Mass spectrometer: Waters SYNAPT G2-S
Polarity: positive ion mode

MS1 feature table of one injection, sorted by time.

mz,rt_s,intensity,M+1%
251.180,734,3.1e2,-
169.063,734,2.9e2,-
176.061,734,2.9e2,-
117.069,734,2.8e2,-
255.173,734,2.8e2,-
118.065,734,2.7e2,-
358.234,734,2.6e2,-
302.170,734,2.5e2,-
173.131,734,2.5e2,-
318.203,734,2.4e2,-
198.136,734,2.4e2,-
196.122,734,4.4e2,-
168.092,734,3.8e2,-
474.252,734,3.7e2,-
492.767,734,3.3e2,-
736.907,734,3.3e2,-
294.227,734,3.1e2,-
214.165,734,2.7e2,-
133.100,734,2.6e2,-
187.146,734,2.3e2,-
316.188,734,2.2e2,-
201.161,734,2.2e2,-
129.068,735,5.1e2,-
502.216,736,4.3e2,-
232.122,736,3.7e2,-
512.241,736,3.0e2,44
225.618,736,2.5e2,-
486.248,736,2.5e2,-
242.606,736,2.4e2,-
241.194,736,2.4e2,-
242.105,736,2.2e2,-
253.192,736,2.2e2,-
235.124,736,3.5e2,-
524.228,736,3.2e2,-
577.180,736,2.6e2,59
510.277,736,3.3e2,-
179.085,737,3.1e2,-
98.961,738,2.2e2,-
411.518,738,2.8e2,-
821.022,738,2.5e2,-
